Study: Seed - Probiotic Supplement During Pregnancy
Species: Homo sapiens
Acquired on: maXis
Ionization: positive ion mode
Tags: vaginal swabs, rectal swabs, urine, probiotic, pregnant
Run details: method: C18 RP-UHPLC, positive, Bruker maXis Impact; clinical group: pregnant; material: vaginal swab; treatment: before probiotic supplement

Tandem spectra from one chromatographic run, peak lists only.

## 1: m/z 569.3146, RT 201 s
569.315 (int. 999) 249.110 (int. 116)

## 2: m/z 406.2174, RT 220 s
406.216 (int. 999) 403.218 (int. 101)

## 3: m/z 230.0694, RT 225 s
160.991 (int. 999) 179.001 (int. 604) 105.033 (int. 587)
197.012 (int. 287) 149.060 (int. 179) 147.983 (int. 149)
165.992 (int. 78) 145.017 (int. 78) 161.995 (int. 71)
215.021 (int. 56) 100.990 (int. 48) 117.001 (int. 43)
106.036 (int. 42)

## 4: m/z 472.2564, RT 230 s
472.257 (int. 999) 233.078 (int. 55) 89.061 (int. 38)
135.007 (int. 37)

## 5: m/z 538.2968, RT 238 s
538.294 (int. 999) 536.297 (int. 38) 337.095 (int. 33)

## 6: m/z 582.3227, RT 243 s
582.322 (int. 999) 337.111 (int. 38)

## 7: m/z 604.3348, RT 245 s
604.337 (int. 999) 166.090 (int. 38)

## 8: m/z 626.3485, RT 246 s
623.032 (int. 999) 626.349 (int. 533) 624.035 (int. 291)
541.008 (int. 142) 622.031 (int. 49) 456.986 (int. 45)
559.019 (int. 41)

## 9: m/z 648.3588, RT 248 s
648.362 (int. 999) 337.104 (int. 252) 645.352 (int. 43)
338.107 (int. 37)

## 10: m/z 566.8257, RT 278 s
261.111 (int. 999) 262.112 (int. 202) 258.100 (int. 137)
177.110 (int. 94) 197.082 (int. 80) 124.080 (int. 60)
160.990 (int. 58) 293.051 (int. 55) 399.108 (int. 54)
400.105 (int. 50) 263.111 (int. 45)

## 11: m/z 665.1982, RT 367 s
337.104 (int. 999) 338.110 (int. 121) 373.228 (int. 105)
149.061 (int. 48)

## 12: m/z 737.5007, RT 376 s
737.502 (int. 999) 735.321 (int. 44)

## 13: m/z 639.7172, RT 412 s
639.712 (int. 999) 637.710 (int. 70) 637.373 (int. 48)
133.085 (int. 42) 247.208 (int. 32) 166.088 (int. 32)
89.060 (int. 28) 365.137 (int. 25) 366.141 (int. 23)
638.043 (int. 19) 177.113 (int. 19) 407.195 (int. 19)
124.083 (int. 18) 121.063 (int. 17) 147.080 (int. 16)
495.264 (int. 16) 551.309 (int. 15) 610.696 (int. 15)
188.104 (int. 15) 399.114 (int. 15) 451.233 (int. 14)
122.065 (int. 14) 144.078 (int. 14) 333.214 (int. 13)
595.336 (int. 13) 539.297 (int. 12) 291.239 (int. 11)
102.067 (int. 10)

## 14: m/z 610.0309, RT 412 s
610.026 (int. 999) 133.086 (int. 60) 608.349 (int. 58)
608.017 (int. 46) 365.140 (int. 42) 177.110 (int. 36)
144.077 (int. 30) 451.232 (int. 28) 89.059 (int. 27)
407.209 (int. 23) 247.208 (int. 20) 539.286 (int. 16)
495.263 (int. 15) 603.342 (int. 14) 117.089 (int. 14)
226.123 (int. 14) 124.082 (int. 13) 166.090 (int. 13)
131.065 (int. 13) 363.185 (int. 13) 188.107 (int. 12)
218.102 (int. 10) 267.160 (int. 10) 516.288 (int. 10)
525.299 (int. 10) 111.073 (int. 10)

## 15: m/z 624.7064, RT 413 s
622.032 (int. 999) 624.702 (int. 222) 623.035 (int. 177)
540.008 (int. 109)

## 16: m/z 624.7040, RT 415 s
622.034 (int. 999) 623.037 (int. 193) 540.011 (int. 115)
624.702 (int. 52) 477.994 (int. 41)

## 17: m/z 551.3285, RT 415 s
551.325 (int. 999) 549.321 (int. 170) 549.654 (int. 99)
133.085 (int. 49) 89.060 (int. 41) 451.237 (int. 31)
407.207 (int. 29) 121.064 (int. 27) 495.261 (int. 26)
124.080 (int. 24) 247.207 (int. 22) 271.154 (int. 19)
177.112 (int. 19) 144.077 (int. 18) 363.182 (int. 14)
419.227 (int. 13) 199.095 (int. 12) 225.129 (int. 12)
427.237 (int. 12) 155.072 (int. 12) 233.070 (int. 11)
375.204 (int. 11)

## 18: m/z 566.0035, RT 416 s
566.002 (int. 999) 563.996 (int. 153) 564.333 (int. 71)
133.086 (int. 39) 247.209 (int. 37) 121.066 (int. 35)
451.234 (int. 32) 89.061 (int. 28) 147.081 (int. 21)
563.409 (int. 21) 407.208 (int. 19) 527.631 (int. 18)
363.176 (int. 17) 166.090 (int. 16) 521.975 (int. 15)
522.300 (int. 14) 481.266 (int. 13) 287.146 (int. 12)
507.292 (int. 12) 539.281 (int. 12) 525.289 (int. 12)
149.061 (int. 12) 73.031 (int. 11)

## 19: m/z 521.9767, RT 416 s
521.974 (int. 999) 519.970 (int. 221) 520.303 (int. 209)
133.087 (int. 74) 121.065 (int. 74) 89.060 (int. 45)
407.206 (int. 34) 463.252 (int. 28) 495.258 (int. 28)
451.236 (int. 28) 177.113 (int. 27) 247.204 (int. 25)
339.291 (int. 25) 189.044 (int. 23) 277.100 (int. 22)
165.091 (int. 22) 419.227 (int. 21) 199.096 (int. 19)
375.198 (int. 19) 233.072 (int. 19) 315.180 (int. 18)
287.145 (int. 18) 271.149 (int. 16) 221.138 (int. 16)

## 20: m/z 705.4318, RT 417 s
705.430 (int. 999) 133.087 (int. 26) 247.207 (int. 14)
702.926 (int. 13) 177.113 (int. 11) 121.066 (int. 11)
184.075 (int. 9) 702.422 (int. 9) 89.060 (int. 9)
102.068 (int. 9) 291.236 (int. 8) 703.430 (int. 6)
124.082 (int. 5) 365.139 (int. 5)

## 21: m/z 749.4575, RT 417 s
749.457 (int. 999) 133.087 (int. 21) 177.113 (int. 15)
746.449 (int. 10) 746.943 (int. 10) 247.209 (int. 9)
89.060 (int. 9) 291.235 (int. 9) 121.065 (int. 7)
683.414 (int. 6) 451.230 (int. 6) 165.092 (int. 6)

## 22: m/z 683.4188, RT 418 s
683.416 (int. 999) 133.087 (int. 20) 291.235 (int. 11)
89.060 (int. 10) 121.065 (int. 10) 680.406 (int. 9)
680.908 (int. 9) 247.205 (int. 8) 681.414 (int. 8)
177.115 (int. 7) 640.368 (int. 6)

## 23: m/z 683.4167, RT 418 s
683.416 (int. 999) 133.086 (int. 14) 680.409 (int. 12)
247.209 (int. 10) 680.908 (int. 10) 121.065 (int. 9)
89.060 (int. 9) 177.114 (int. 6) 124.081 (int. 6)
640.364 (int. 5) 681.404 (int. 5) 102.069 (int. 5)

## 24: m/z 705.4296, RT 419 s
705.428 (int. 999) 133.087 (int. 20) 184.075 (int. 19)
702.419 (int. 13) 702.921 (int. 12) 89.059 (int. 8)
365.144 (int. 7) 639.385 (int. 7) 703.420 (int. 7)
639.888 (int. 6) 247.205 (int. 6) 124.082 (int. 5)
291.234 (int. 5) 495.262 (int. 5)

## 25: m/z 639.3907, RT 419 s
639.389 (int. 999) 133.087 (int. 15) 636.881 (int. 15)
636.382 (int. 14) 89.060 (int. 12) 596.331 (int. 11)
291.234 (int. 9) 121.065 (int. 8) 247.208 (int. 7)
177.115 (int. 6) 596.835 (int. 6) 576.317 (int. 5)
637.389 (int. 5)

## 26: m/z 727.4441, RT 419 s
727.442 (int. 999) 661.400 (int. 30) 661.904 (int. 20)
133.085 (int. 20) 724.435 (int. 19) 177.114 (int. 18)
724.938 (int. 17) 89.060 (int. 11) 669.383 (int. 11)
124.083 (int. 10) 407.211 (int. 9) 165.090 (int. 9)
291.243 (int. 7) 147.080 (int. 7) 451.241 (int. 6)
618.376 (int. 6) 617.870 (int. 6) 247.211 (int. 6)
647.370 (int. 6) 365.135 (int. 6) 209.119 (int. 5)
391.197 (int. 5) 725.477 (int. 5)

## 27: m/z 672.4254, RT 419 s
639.389 (int. 999) 639.891 (int. 659) 640.394 (int. 227)
669.390 (int. 137) 133.084 (int. 99) 451.234 (int. 98)
647.372 (int. 96) 640.900 (int. 88) 177.114 (int. 83)
89.060 (int. 76) 647.870 (int. 74) 291.234 (int. 73)
144.077 (int. 68) 247.210 (int. 67) 669.890 (int. 62)
407.208 (int. 60) 121.066 (int. 59) 495.261 (int. 56)
363.183 (int. 51) 648.373 (int. 50) 233.072 (int. 48)
625.355 (int. 47) 668.884 (int. 45)

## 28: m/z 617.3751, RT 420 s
617.374 (int. 999) 540.010 (int. 51) 614.367 (int. 18)
558.020 (int. 16) 133.086 (int. 15) 614.862 (int. 14)
477.995 (int. 14) 121.065 (int. 13) 475.996 (int. 11)
247.206 (int. 10) 393.973 (int. 10) 89.060 (int. 9)
413.979 (int. 8) 415.977 (int. 8) 455.991 (int. 8)
615.368 (int. 8) 574.317 (int. 7) 331.955 (int. 6)
177.112 (int. 5) 289.945 (int. 5)

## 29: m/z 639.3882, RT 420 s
639.387 (int. 999) 636.379 (int. 20) 133.086 (int. 14)
636.880 (int. 11) 637.375 (int. 9) 247.204 (int. 8)
89.060 (int. 7) 365.136 (int. 6) 121.065 (int. 6)

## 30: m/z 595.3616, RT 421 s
595.360 (int. 999) 592.354 (int. 29) 133.087 (int. 19)
592.853 (int. 13) 121.064 (int. 11) 89.061 (int. 8)
177.112 (int. 8) 247.205 (int. 6) 552.309 (int. 6)
495.256 (int. 5) 593.348 (int. 5)
